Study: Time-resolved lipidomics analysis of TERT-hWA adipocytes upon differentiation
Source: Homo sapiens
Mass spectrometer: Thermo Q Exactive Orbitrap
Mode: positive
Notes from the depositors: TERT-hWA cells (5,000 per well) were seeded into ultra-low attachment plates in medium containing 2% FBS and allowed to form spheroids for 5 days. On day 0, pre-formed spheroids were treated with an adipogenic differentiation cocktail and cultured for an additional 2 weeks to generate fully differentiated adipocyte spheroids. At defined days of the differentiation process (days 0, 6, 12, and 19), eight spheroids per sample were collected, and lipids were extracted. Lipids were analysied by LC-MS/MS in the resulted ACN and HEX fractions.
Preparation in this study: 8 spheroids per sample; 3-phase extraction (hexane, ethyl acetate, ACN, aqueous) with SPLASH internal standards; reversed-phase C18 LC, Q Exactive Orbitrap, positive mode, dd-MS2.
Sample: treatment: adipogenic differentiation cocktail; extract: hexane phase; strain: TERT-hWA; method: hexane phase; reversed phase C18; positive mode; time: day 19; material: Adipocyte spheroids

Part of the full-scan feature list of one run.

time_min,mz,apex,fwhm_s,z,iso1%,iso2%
18.48,261.2425,6.8e4,46,-,-,-
18.48,470.2461,5.2e4,62,-,-,-
18.48,429.3194,5.0e4,108,-,-,-
18.53,925.7258,2.2e5,13,1,62,-
18.53,363.1719,1.1e5,417,-,-,-
18.53,772.2757,7.4e4,49,-,-,-
18.53,260.1938,5.5e4,62,-,-,-
18.57,328.0816,1.2e5,374,-,-,-
18.57,414.3132,1.2e5,146,-,-,-
18.57,941.7003,8.2e4,11,-,-,-
18.57,296.2071,8.2e4,564,-,-,-
18.57,400.8277,6.1e4,32,-,-,-
18.62,853.6688,2.2e5,16,1,54,-
18.62,558.8576,1.1e5,309,-,-,-
18.62,428.1992,9.0e4,336,-,-,-
18.62,363.2525,7.8e4,390,-,-,-
18.62,352.2483,7.0e4,215,-,-,-
18.62,372.1360,6.8e4,35,-,-,-
18.62,450.3580,5.9e4,32,-,-,-
18.62,882.7514,5.6e4,19,-,-,-
18.62,478.1786,5.1e4,30,-,-,-
18.66,319.2246,1.2e5,197,-,-,-
18.66,370.1289,7.2e4,347,-,-,-
18.66,276.8785,6.5e4,35,-,-,-
18.66,355.2890,5.0e4,19,-,-,-
18.66,770.6354,4.8e4,24,-,-,-
18.71,576.5355,2.5e5,43,-,-,-
18.71,422.8822,1.8e5,805,-,-,-
18.71,380.2796,7.3e4,46,-,-,-
18.71,446.8881,6.4e4,38,-,-,-
18.71,331.2229,6.3e4,43,-,-,-
18.71,465.3773,5.5e4,111,-,-,-
18.71,536.8032,5.0e4,22,-,-,-
18.71,385.2921,5.0e4,27,-,-,-
18.75,274.8814,8.7e4,51,-,-,-
18.75,264.9284,7.5e4,46,-,-,-
18.75,684.8043,6.4e4,43,-,-,-
18.75,281.1652,6.4e4,312,-,-,-
18.80,437.3461,1.9e5,46,-,-,-
18.80,302.1446,1.9e5,41,-,-,-
18.80,447.9046,1.8e5,510,-,-,-
18.80,441.2980,1.7e5,35,-,-,-
18.80,505.8636,1.1e5,43,-,-,-
18.80,890.6732,9.4e4,11,-,-,-
18.80,573.8502,8.9e4,51,-,-,-
18.80,256.8506,8.1e4,46,-,-,-
18.80,363.9299,6.9e4,51,-,-,-
18.80,402.8247,5.7e4,32,-,-,-
18.80,293.1734,5.4e4,27,-,-,-
18.80,300.2168,5.1e4,41,-,-,-
18.84,457.2777,1.4e5,221,-,-,-
18.84,309.2038,1.4e5,38,-,-,-
18.84,709.5167,8.1e4,30,-,-,-
18.84,641.8378,8.0e4,49,-,-,-
18.84,261.1102,7.8e4,43,-,-,-
18.84,271.1525,7.2e4,417,-,-,-
18.84,422.3267,7.1e4,32,-,-,-
18.84,332.2061,5.7e4,30,-,-,-
18.84,300.8957,5.2e4,22,-,-,-
18.89,1072.7405,2.3e5,14,1,88,-
18.89,393.2977,1.7e5,35,-,-,-
18.89,342.8689,1.6e5,51,-,-,-
18.89,553.4600,1.5e5,30,1,36,-
18.89,490.8698,1.5e5,46,-,-,-
18.89,685.4362,1.4e5,38,1,47,-
18.89,559.5181,1.3e5,41,-,-,-
18.89,317.1151,1.3e5,30,-,-,-
18.89,801.6384,1.2e5,14,-,-,-
18.89,325.2206,8.9e4,43,-,-,-
18.89,340.9290,7.2e4,46,-,-,-
18.89,709.8257,6.5e4,46,-,-,-
18.89,567.3216,6.5e4,32,-,-,-
18.89,299.1468,6.5e4,35,-,-,-
18.89,267.1579,5.9e4,41,-,-,-
18.89,270.9779,5.5e4,41,-,-,-
18.89,408.9171,5.2e4,32,-,-,-
18.89,271.1153,5.2e4,30,-,-,-
18.89,588.5529,4.9e4,19,-,-,-
18.93,429.2406,2.8e5,35,1,31,-
18.93,624.8481,2.6e5,644,-,-,-
18.93,284.9102,2.4e5,57,-,-,-
18.93,255.0589,2.1e5,35,-,-,-
18.93,354.8945,1.9e5,54,-,-,-
18.93,351.0995,1.4e5,32,-,-,-
18.93,311.9292,1.4e5,54,-,-,-
18.93,515.8923,1.3e5,51,-,-,-
18.93,863.7115,1.2e5,16,-,-,-
18.93,344.8658,1.1e5,57,-,-,-
18.93,548.8288,1.0e5,49,-,-,-
18.93,425.2151,7.9e4,43,-,-,-
18.93,348.9904,7.8e4,27,-,-,-
18.93,378.9004,7.5e4,46,-,-,-
18.93,469.3295,7.3e4,27,-,-,-
18.93,350.9873,7.1e4,30,-,-,-
18.93,384.2079,6.2e4,32,-,-,-
18.93,269.1362,5.7e4,32,-,-,-
18.93,557.4457,5.1e4,32,-,-,-
18.93,538.8001,4.8e4,14,-,-,-
18.98,379.9169,1.9e5,315,-,-,-
18.98,351.2433,9.8e4,41,-,-,-
18.98,286.9075,7.8e4,738,-,-,-
18.98,468.8153,6.2e4,22,-,-,-
18.98,284.9934,6.0e4,41,-,-,-
18.98,777.8129,4.8e4,32,-,-,-
19.02,692.8355,2.0e5,510,-,-,-
19.02,478.3899,1.7e5,215,1,35,-
19.02,754.6933,1.2e5,16,-,-,-
19.02,493.4089,1.1e5,154,-,-,-
19.02,313.1619,6.9e4,43,-,-,-
19.02,310.9130,5.3e4,41,-,-,-
19.02,301.1620,5.2e4,46,-,-,-
19.07,884.7693,1.7e5,16,1,69,-
19.07,859.7571,1.5e5,30,-,-,-
19.07,560.4235,8.8e4,78,-,-,-
19.07,752.7910,6.0e4,41,-,-,-
19.11,909.6683,3.0e5,11,-,-,-
19.11,962.8388,2.6e5,14,1,63,-
19.11,987.6816,2.0e5,11,1,58,-
19.11,950.7985,1.2e5,11,-,-,-
19.11,1045.6424,1.1e5,11,-,-,-
19.11,256.1757,8.0e4,483,-,-,-
19.11,954.8445,7.8e4,11,-,-,-
19.11,388.2543,5.9e4,49,-,-,-
19.11,285.2982,4.9e4,30,-,-,-
19.11,332.9156,4.6e4,16,-,-,-
19.16,1055.6717,1.8e5,11,1,63,-
19.16,887.7771,8.5e4,11,-,-,-
19.16,268.1755,5.5e4,49,-,-,-
19.25,890.7766,1.8e5,19,-,-,-
19.29,951.6402,2.3e5,22,-,-,-
19.29,556.4427,2.1e5,379,-,-,-
19.29,293.1968,1.9e5,1158,-,-,-
19.29,1020.6330,1.6e5,22,-,-,-
19.29,399.3083,1.0e5,65,-,-,-
19.34,314.2690,2.2e5,305,-,-,-
19.34,700.6300,1.9e5,19,-,-,-
19.34,409.3715,1.5e5,24,-,-,-
19.34,333.2995,1.5e5,19,-,-,-
19.34,352.3055,1.3e5,65,-,-,-
19.34,311.2573,1.3e5,57,-,-,-
19.34,313.2354,8.0e4,170,-,-,-
19.34,513.4197,7.7e4,1048,-,-,-
19.38,1097.6475,1.9e5,24,1,89,-
19.38,291.2532,1.7e5,1066,-,-,-
19.38,571.4607,1.3e5,35,-,-,-
19.38,263.0813,7.9e4,24,-,-,-
19.43,935.6500,2.8e5,14,-,-,-
19.43,858.7556,2.5e5,54,-,-,-
19.47,857.6372,2.5e5,16,-,-,-
19.47,554.1767,9.7e4,787,-,-,-
19.47,300.2168,8.9e4,126,-,-,-
19.52,931.8517,2.4e5,22,-,-,-
19.52,920.7021,1.6e5,13,-,-,-
19.52,270.2794,1.0e5,795,-,-,-
19.52,256.8505,8.0e4,59,-,-,-
19.57,852.7980,2.6e5,19,1,55,-
19.57,838.7801,1.5e5,16,-,-,-
19.57,495.4405,1.5e5,13,-,-,-
19.57,917.8312,1.0e5,16,-,-,-
19.57,460.3060,6.1e4,24,-,-,-
19.57,308.2068,5.3e4,19,-,-,-
19.61,974.8095,6.9e4,35,-,-,-
19.61,385.7757,6.5e4,40,-,-,-
19.65,582.5106,1.4e5,48,-,-,-
19.65,870.6922,8.5e4,22,-,-,-
19.65,556.4945,8.5e4,40,-,-,-
19.65,252.9970,7.4e4,56,-,-,-
19.65,332.2060,7.0e4,38,-,-,-
19.65,267.1586,6.5e4,51,-,-,-
19.70,271.2269,7.2e4,251,-,-,-
19.70,352.2478,7.1e4,35,-,-,-
19.70,478.1777,6.6e4,48,-,-,-
19.70,406.2799,6.2e4,40,-,-,-
19.74,943.7158,2.0e5,13,1,71,40
19.74,881.6975,8.6e4,24,1,54,-
19.74,281.1650,6.8e4,110,-,-,-
19.74,252.1807,6.0e4,19,-,-,-
19.74,359.2047,5.9e4,35,-,-,-
19.74,262.1650,5.3e4,24,-,-,-
19.79,378.9001,7.1e4,43,-,-,-
19.79,261.1100,6.7e4,37,-,-,-
19.79,408.9165,6.4e4,24,-,-,-
19.79,638.6574,6.4e4,38,-,-,-
19.83,702.8650,1.9e5,56,-,-,-
19.83,951.8175,1.2e5,24,-,-,-
19.83,480.8411,1.1e5,29,-,-,-
19.83,708.5104,9.8e4,38,-,-,-
19.83,651.8682,6.9e4,29,-,-,-
19.83,470.2453,6.6e4,38,-,-,-
19.83,313.2351,6.5e4,35,-,-,-
19.83,430.2439,5.5e4,19,-,-,-
19.88,634.8769,2.8e5,51,-,-,-
19.88,823.6808,2.0e5,35,1,55,-
19.88,354.8944,1.9e5,46,-,-,-
19.88,917.6990,1.4e5,11,1,64,-
19.88,309.2037,1.3e5,40,-,-,-
19.88,682.8075,1.1e5,43,-,-,-
19.88,558.8575,1.0e5,40,-,-,-
19.88,559.5174,1.0e5,32,-,-,-
19.88,505.8631,9.9e4,35,-,-,-
